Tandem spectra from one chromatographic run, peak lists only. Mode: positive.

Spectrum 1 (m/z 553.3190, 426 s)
strong (>30%): 553.3179 407.2653 357.1776
medium (5-30%): 211.1232 408.2654 358.1787 409.2753 551.3354 277.1965 418.8819 367.3532 353.2672 169.0371 419.1849 364.1313 77.0280 381.0698 199.1201 211.0801 390.8426 471.2964 242.1079 165.0851 350.8786 352.7403 396.8743 435.1567 449.2717 177.0080 207.0365 406.8697 412.2039 123.1078 220.1748 298.2014 381.1708

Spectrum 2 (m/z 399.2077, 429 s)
strong (>30%): 159.0037 313.1698
medium (5-30%): 157.9941 379.8904 356.8846 159.9253 206.0104 399.2037 264.8847 97.0980 161.0010 54.0432 311.2956 175.0446 283.1895 230.9100 339.2184 60.0180 268.1676 292.8911 151.0690 265.8795 232.9304 321.2021 321.8691 163.1417 231.0853 272.8884 314.8599 136.9288 303.3655 363.1830 380.3803 159.9706 160.0038 329.8760

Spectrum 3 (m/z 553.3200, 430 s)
strong (>30%): 553.3198 407.2657 357.1782
medium (5-30%): 211.1239 408.2676 358.1811 169.0381 270.1836 542.3898 293.1669 394.8678 417.2673 196.0308 236.7833 310.0536 525.8096 323.0835 523.1085 323.8419 460.8148 233.9089 262.9072 502.2306 272.1595 336.1554 180.1284 312.1867 255.1317 296.1510 371.8540 285.1275 309.2031 472.8133 479.1576 510.2009 189.0866

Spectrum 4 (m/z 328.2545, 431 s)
strong (>30%): 328.2543
medium (5-30%): 326.2406 159.0634 185.0758
weak (<5%): 172.0704 173.0792 184.0708 157.0133 227.0873 186.0848 160.0701 78.1071 124.0586 174.2245 167.0348 172.7861 86.9008 296.7058 145.0956 209.0800 217.9874 263.8985 320.2012 225.0806 234.9017 289.9133 108.8691 168.9770 236.1013 147.0597 193.0374 322.6546 152.0558 256.1685 137.9104 181.0532

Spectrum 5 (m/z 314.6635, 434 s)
strong (>30%): 188.0680 227.0895 278.8931 294.9082 170.0922 276.8981 289.0842 180.9408 312.1861 99.1094 175.0578 231.0430 276.0089 129.0256 243.9653 203.1455 230.8888 268.1970 203.1046 270.9107 313.1047 173.9358 296.9051 312.3559 176.0645 251.2263 231.9145 287.1024 290.0522 253.1088 289.8998 187.9805 220.9399 185.0468 254.2429 311.1052

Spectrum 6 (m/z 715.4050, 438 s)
strong (>30%): 715.4046 577.4944 576.4945
medium (5-30%): 315.0993 569.3434 423.2913 575.4789 415.6599 711.5304 551.4979 631.4384 576.7761 606.8958 520.8272 184.0686 614.7040 623.4518 174.9762 476.1755 491.3557 664.0215 316.0964 508.2932 585.7242 642.1647 647.3618 95.0005 115.0818 321.2520 599.3146 517.2413 656.6918 443.7849 604.7318 618.3864 503.2371

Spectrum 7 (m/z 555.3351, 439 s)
strong (>30%): 555.3350 357.1778 409.2812
medium (5-30%): 211.1230 239.1573 410.2840 212.1275 385.2105 358.1823 169.0435 537.3280 553.3185 362.2057 240.1594 260.1537 407.2746 411.1990 539.3494 211.0775 279.2003
weak (<5%): 460.9985 516.1893 106.0219 309.9135 451.2240 226.1106 538.3340 351.3669 123.1453 433.1767 436.1458 440.8107 522.1581 204.0054 507.7776 187.0528

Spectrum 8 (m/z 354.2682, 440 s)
strong (>30%): 354.2690
medium (5-30%): 172.0704 159.0645 173.0760
weak (<5%): 186.0853 352.2522 228.1316 255.1190 160.0706 48.0680 265.9151 181.0532 200.9882 324.2071 174.0652 224.0135 346.2960 157.0058 194.8996 229.0488 296.9011 258.8720 298.8922 97.8836 183.2195 248.9427 176.0777 339.2111 329.8832 343.3781 168.0346 221.0671 300.9211 311.2140 99.9767 306.7492

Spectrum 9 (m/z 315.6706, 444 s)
strong (>30%): 245.1016 209.0798 227.0840 245.0228 273.1352 186.0547 221.9789 150.8295 286.9171 214.9148 271.1203 171.9270 170.9894 116.9651 159.0486 169.0856 174.0539 242.8947 138.9495 258.8976 230.9251 237.1081 297.9087 313.1833 191.0143 192.9352 239.9864 243.8970 272.8884 94.9811 168.0500 215.8839 241.0321 224.0492 244.8609 181.0479

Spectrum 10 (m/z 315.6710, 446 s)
strong (>30%): 255.1165 273.1341 246.0763 308.7766 249.9039 162.9301 221.0316 98.9709 237.1168 255.0491 122.0398 230.1157 258.2068 312.8759 184.1037 213.0845 213.8779 215.9161 296.2914 309.2906 101.0275 164.9778 258.8944 271.0417 299.0711 302.8737 272.8786 158.9884 175.0557 233.8876 105.9441 166.0935 199.0135 307.8999 273.8915 169.1529

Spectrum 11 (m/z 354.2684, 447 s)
strong (>30%): 354.2690 172.0699
medium (5-30%): 303.1753 185.0982 205.1605 134.9414 129.0912 130.9987 160.0687 285.1625 101.0415 120.0440 287.0957 321.3839 244.0026 243.8617 123.0879 158.9910 210.0785 304.1767 218.0696 268.1123 294.8995 326.3344 178.9930 313.1680 217.0692 289.9709 240.9178 237.1140 327.1361 225.0477 255.0841 287.1732 202.9159 244.1642

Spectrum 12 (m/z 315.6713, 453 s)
strong (>30%): 223.8855 276.7960 177.0662 174.0501 242.9195 274.1780 267.0093 179.1740 176.9947 257.1181 185.0846 241.0383 260.9018 200.0587 206.0161 229.0488 257.2202 152.9450 269.0576 255.1031 116.9780 216.9373 251.1191 255.8916 276.8953 150.1292 255.9521 301.8811 195.0656 263.0717 171.9974 188.0618 271.3234 278.8947 175.0537 257.0575

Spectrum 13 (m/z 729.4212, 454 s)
strong (>30%): 729.4207 591.5203 437.3129
medium (5-30%): 531.2562 727.4507 634.8468 164.0109 684.9993 618.8317 347.1775 583.3817 601.0884 337.1079 387.2333 687.6829 479.4189 313.2596 322.3117 353.2629 169.0416 239.2290 333.1063 466.3093 275.1075 432.8414 136.0458 287.0350 587.4874 134.0901 306.0598 382.8930 473.3194 618.4952 447.1181 283.2698 312.1586

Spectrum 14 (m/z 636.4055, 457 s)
strong (>30%): 495.3911 496.3933
medium (5-30%): 239.2332 380.1713 497.4026 136.0643 124.0099 227.1683 239.1275 495.2655 634.4327 358.3548 376.1623 226.9495 446.7817 487.7426 618.3865 452.2429 466.7862 361.0596 226.1756 511.7701 156.1795 633.4354 514.7578 394.4332 199.1707 313.2614 337.1371 315.7817 482.2234 561.7467 441.1699 506.8010 139.9901 304.8813

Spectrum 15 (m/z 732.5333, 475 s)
strong (>30%): 591.5153 592.5242
medium (5-30%): 593.5245 401.1693 394.8481 429.8217 471.0201 589.5085 327.2261 662.3414 588.4858 728.4757 227.2012 216.0535 372.8596 427.2195 593.1174 691.4279 124.0719 322.1939 279.2563 426.1471 479.7805 592.0909 281.8956 353.2784 606.7438 658.7119 137.1290 491.7703 313.2736 393.2292 565.4961 615.2100 202.8451 275.1075

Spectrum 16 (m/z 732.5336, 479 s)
strong (>30%): 591.5190 592.5187 313.2631
medium (5-30%): 184.0693 589.5024 230.9946 594.5182 151.1472 282.2731 550.7134 593.5226 588.4666 591.4570 265.2539 283.2732 519.7882 279.2901 594.2418 209.2260 230.9160 186.0791 261.2457 675.1180 423.2450 553.9389 155.1372 546.7018 728.4971 447.2401 590.4610 690.1314 686.4637 165.9961 239.0813 588.5003 182.1549

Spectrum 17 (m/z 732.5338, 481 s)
strong (>30%): 591.5178 592.5164
medium (5-30%): 593.5229 282.2732 590.5034 547.8511 535.6983 368.7422 528.7693 476.3187 177.1059 647.2404 151.1448 262.7621 584.2329 630.1745 637.7318 133.0786 219.1961 322.2903 474.8049 483.1367 648.7087 651.7163 484.2740 113.1292 603.7051 641.3030 221.2238 227.1983 588.4858 589.4910 350.8786 447.0508 457.1884 393.2270

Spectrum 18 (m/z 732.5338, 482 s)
strong (>30%): 591.5164 592.5246
medium (5-30%): 353.2896 401.1613 590.5239 331.1271 593.5309 229.1091 549.5518 575.4822 659.3246 340.2413 617.7040 279.2641 318.2785 553.2423 405.8080 671.2526 470.1355 541.2647 551.5306 322.3010 475.1733 561.6100 591.5925 593.7977 155.1744 168.1016 282.2838 349.2319 616.7206 512.8281 497.5877 541.3110 684.0313 123.1100

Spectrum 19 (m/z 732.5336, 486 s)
strong (>30%): 591.5155 592.5231 593.5195
medium (5-30%): 322.3000 313.2701 729.5121 616.6860 124.9975 589.4956 260.1545 565.4913 167.0331 369.3536 650.7113 464.8372 123.1100 562.7230 634.3908 445.3114 367.2732 135.1124 562.8646 575.9738 614.7316 639.2144 698.6907 184.0740 372.1648 510.0616 556.2445 729.2275 280.2649 353.2839 454.2840 729.4531 183.0930

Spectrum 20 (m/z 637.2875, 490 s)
strong (>30%): 581.2308 582.2267 637.2808 525.1651
medium (5-30%): 393.0798 337.0179 96.8845 295.0942 617.3340 576.7446 450.1557 601.3517 243.2885 627.4861 188.9964 564.2858 489.2285 245.2159 324.8951 512.4858 220.9370 307.2545 158.9609 263.0358 381.1552 515.1549 566.0828 584.2448 600.3182 147.1128 371.2329 617.4222 526.0057 526.1672 531.3062 545.0985

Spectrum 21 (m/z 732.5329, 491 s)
strong (>30%): 591.5184 592.5242
medium (5-30%): 593.5233 353.2932 313.2658 590.5076 481.4287 226.9435 322.3061 329.0781 457.8181 227.1923 668.7042 355.2814 134.1316 648.1667 244.1673 261.2425 372.0343 550.4147
weak (<5%): 552.8300 592.5801 61.9800 429.2776 441.2994 482.1622 591.2322 169.1115 491.1221 494.3009 93.0679 199.0724 237.1078 278.9345 281.2247 447.3958

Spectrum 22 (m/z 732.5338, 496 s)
strong (>30%): 591.5174 592.5234
medium (5-30%): 593.5257 184.0669 239.2297
weak (<5%): 279.2586 479.2882 729.4947 494.3116 283.2732 313.2666 691.3691 384.2682 590.5026 353.2860 282.2659 589.4991 457.2748 485.7634 239.0813 504.7612 392.8349 494.9468 382.2511 593.2967 233.2310 455.3148 604.2233 279.0475 316.9740 429.1581 496.5544 404.8269 675.3300 304.2635 372.0382

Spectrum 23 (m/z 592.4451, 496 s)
strong (>30%): 331.2064 313.1959 295.1856
medium (5-30%): 314.1985 332.2067 296.1920 590.3434 297.1846 354.2137 571.4645 302.1438 544.9267 590.8671 274.8931 506.3489 231.0248 313.0976 466.2578 152.8909 243.9964 293.0409 104.0324 275.7644 340.2622 195.9389 250.1744 298.1980 410.1389 143.9598 281.1380 214.9118 311.1403 475.3815 211.1407 349.2149 293.8552

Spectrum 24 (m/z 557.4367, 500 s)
strong (>30%): 301.2039 112.0221
medium (5-30%): 378.2780 415.2544 302.2111 140.8777 270.1830 245.1492 187.9505 398.0123 232.1418 353.1289 320.1798 379.3091 415.2869 440.9067 554.4025 109.1245 241.1216 416.2614 121.0289 321.9012 64.9140 262.1305 417.1819 130.9532 223.0457 254.1510 381.6680 554.8459 256.8630 317.2113 160.0335 173.0738 360.8455 257.0703

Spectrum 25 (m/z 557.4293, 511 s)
strong (>30%): 378.2783 378.7806
medium (5-30%): 379.2802 380.2755 495.2212 555.3788 555.8552 444.7888 467.1682 358.1628 474.2459 555.3243 372.2262 378.2097 480.2119 399.8716 422.7950 498.1869 379.2393 434.5107 511.1988 463.2336 152.9450 270.1820 305.0759 381.2794 475.1994 493.8058 378.9102 457.1459 350.2604
weak (<5%): 348.8919 379.1928 513.1794 260.1602 424.8137

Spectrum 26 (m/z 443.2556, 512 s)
strong (>30%): 341.2255 323.2140
medium (5-30%): 359.2349 324.2203 360.2394 377.2430 233.1004 260.9018 177.0033 345.2308 106.0198 130.9993 326.2302 168.9899 309.2066 342.2315 240.9086 441.3093 261.0978 325.1927 360.8367 343.2380 222.0648 340.3146 376.2935 219.0959 342.8234 129.0527 285.2585 310.8527 399.2275 206.9450 345.8372 255.9553 310.2288 112.9875

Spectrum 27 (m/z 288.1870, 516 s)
strong (>30%): 288.1878 175.0568 186.0492
medium (5-30%): 188.0630 146.0556 286.1700 187.0506 176.0628 174.0501 200.0635 216.0954 189.0686 230.8858 176.0302 207.1110 181.0158 200.1009 214.9118
weak (<5%): 162.0452 67.9716 201.0672 272.1398 147.0597 49.0326 166.9560 185.9543 202.0809 222.9044 258.1346 116.0462

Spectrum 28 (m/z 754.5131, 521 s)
strong (>30%): 164.0025 754.5118 591.5229 711.4727
medium (5-30%): 611.4787 613.4990 120.9633 614.5029 713.4683 712.4829 752.5022 617.5324 455.1493 590.4996 751.4814 623.2084 639.7526 166.0064 182.0153 592.5169 593.5341 549.8176 441.2242 328.1442 738.4467 284.0101 614.4407 472.0351 653.6880 739.4686 445.2191 612.4890 145.9923 226.9495 327.2081 164.9957

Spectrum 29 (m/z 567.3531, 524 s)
strong (>30%): 277.1692 327.1511
medium (5-30%): 278.1754 279.1871 328.1554 329.1589 567.3593
weak (<5%): 179.1420 204.0992 111.1493 280.1869 498.8575 269.0902 213.8488 533.7986 158.9569 216.0886 278.2307 281.2514 326.2553 226.9444 365.0390 198.8592 274.1319 363.0390 258.8080 289.0199 312.1832 490.8091 565.3542 107.8752 258.2164 307.0942 313.1716 523.3132 564.3516

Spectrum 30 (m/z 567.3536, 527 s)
strong (>30%): 277.1688 327.1499 278.1735
medium (5-30%): 329.1630 567.3574 226.9440 328.1556 133.0809 395.7141 177.1032 287.2912 313.1756 316.2520 523.3405 126.8389
weak (<5%): 257.0989 420.8055 250.1807 91.1228 171.0492 565.3116 315.2058 447.3705 156.0154 240.9055 310.2007 401.2092 474.8049 220.7655 247.0445 257.0702 279.2535 292.8945 361.2978 436.7982 321.0667

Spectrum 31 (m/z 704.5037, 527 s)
strong (>30%): 563.4891 564.4906
medium (5-30%): 565.4971 325.2660 239.2330 294.2776 325.1461 615.7972 170.0595 226.9452 388.4790 414.2174 565.0232 611.7172 538.7503 566.4829 586.2539 522.8309 567.3596 526.7587 566.2153 590.7123 321.2663 500.1555 701.3430 411.1990 555.4473 601.1762 240.2302 313.2663 406.2889 278.1776 507.7687 543.4975 151.1448 546.2183

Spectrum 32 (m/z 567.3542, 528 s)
strong (>30%): 277.1703 327.1522
medium (5-30%): 226.9435 278.1695 328.1539 567.3577 314.1885 329.1530 158.9577 279.1873 126.8882 281.7854 215.9249 253.1119 327.0534 155.1025 327.0858 557.4038 203.7896 89.1006 238.8876 391.8421 110.8601 284.2046 299.2706 125.8752 482.3326 508.3470
weak (<5%): 287.1091 327.9173 330.1664 565.3873 256.0985 263.1879 268.1904 294.8585

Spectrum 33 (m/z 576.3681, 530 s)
strong (>30%): 576.3693
medium (5-30%): 392.8428 363.0731 437.7175 382.8385 210.1102 439.8632 288.1819 304.8813 551.6100 574.8430 144.0696 574.4178 415.8505 511.1763 385.7278 460.8234 337.1189 552.7645 557.7702 398.8739 481.8303 539.8912 574.2709 532.7652 491.7879 535.2380 573.4418 355.3826 488.7930 535.1000 240.9086 390.8426 195.2017 532.8111 399.9472

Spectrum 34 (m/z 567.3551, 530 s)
strong (>30%): 277.1697 327.1502
medium (5-30%): 278.1715 279.1850 226.9427 567.3629 328.1573 329.1652 390.8450 158.9596 313.1645 173.9883 286.1782 314.2046 227.9484 330.1609
weak (<5%): 380.3091 426.8290 85.0069 85.9927 154.1379 266.7461 316.8217 326.8700 263.1879 460.8020 317.9025 322.8631 277.1281 427.2195 135.1656 533.3484 313.1223 338.3032 503.1983 505.1456

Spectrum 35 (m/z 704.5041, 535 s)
strong (>30%): 563.4877 564.4906
medium (5-30%): 702.4019 701.4031 565.4940 329.2272 313.2645 566.4982 226.9427 500.5204 539.8173 298.0881 225.2268 501.7671 158.9659 689.6926 407.1233 123.1090 388.2242 161.0517 339.2148 120.0506 325.2533 330.2281 390.8780 509.5721 125.1287 268.2589 292.9081 562.7701 397.2243 191.1738 414.7885 682.2897 283.2698 295.2788

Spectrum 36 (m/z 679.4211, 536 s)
strong (>30%): 679.4191 537.4678
medium (5-30%): 423.1794 491.3208 215.1335 505.3213 417.1901 632.2234 456.7887 185.0657 405.2552 563.4829 329.2296 636.4987 132.9845 463.0791 324.2035 381.7185 158.9572 538.4733 124.9931 460.8490 505.7404 615.1360 677.3957 149.0855 496.8381 534.2078 559.3685 565.7610 580.3164 614.7415 676.9022 173.0712 467.1945 494.8008

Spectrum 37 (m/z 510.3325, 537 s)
strong (>30%): 510.3300
medium (5-30%): 250.1681 508.3201 226.9525 285.2688 455.3827 233.0457 166.0872 346.7662 289.1924 360.7725 222.1656 340.2596 252.2267 257.0703 331.2560 333.7637 359.2408 469.3323 447.3200 184.0632 362.2095 476.3361 507.4079 362.2360 382.8113 507.2579 507.3373 256.1494 272.1890 377.2239 290.1436 471.3353 57.0012 469.2863 225.0537

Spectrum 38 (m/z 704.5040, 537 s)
strong (>30%): 563.4871 564.4902
medium (5-30%): 702.4050 329.2322 701.3990 565.4973 313.2651 513.3011
weak (<5%): 563.3945 359.2327 203.0860 225.2178 251.2294 379.6927 185.0603 314.2743 361.2071 566.5193 341.1775 397.2301 445.1897 208.0825 397.2706 414.2660 700.1899 296.2811 386.2358 312.2781 393.2292 615.1015 235.2280 504.2340 97.0980 333.0518 401.2610 239.2299

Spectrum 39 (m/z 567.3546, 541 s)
strong (>30%): 277.1685 327.1509 278.1738
medium (5-30%): 567.3506 244.1653 226.9498 272.1905 328.1526 270.1779 267.2596 288.1853 293.1941 313.1901 454.7947 216.2523 277.0939 408.8267 469.9544 483.2197 553.3304 391.7397 179.0648 221.1440 260.1505 312.2711 412.7008 123.0284 565.3625 458.2650 106.1407 109.0995 298.2049 306.1190 54.9049 454.2331 564.5977

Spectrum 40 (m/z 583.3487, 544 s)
strong (>30%): 583.3472
medium (5-30%): 308.8970 415.1624
weak (<5%): 486.2458 260.0607 260.1647 417.1779 344.1414 162.0680 479.3144 346.1480 512.7830 202.1799 330.8840 339.8341 399.8716 410.2517 312.3168 312.8665 226.9555 209.0707 231.9297 370.8613 450.8101 505.0875 240.9178 269.0026 340.2560 403.2197 490.7937 497.3437 320.9027 492.7676 158.9634 317.8989 244.1145

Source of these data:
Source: Pseudomonas aeruginosa
Acquired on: maXis
This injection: strain: clinical isolate; method: maXis; extract: crude extract
Study: Pseudomonas aeruginosa clinic isolates crude extraction Dataset
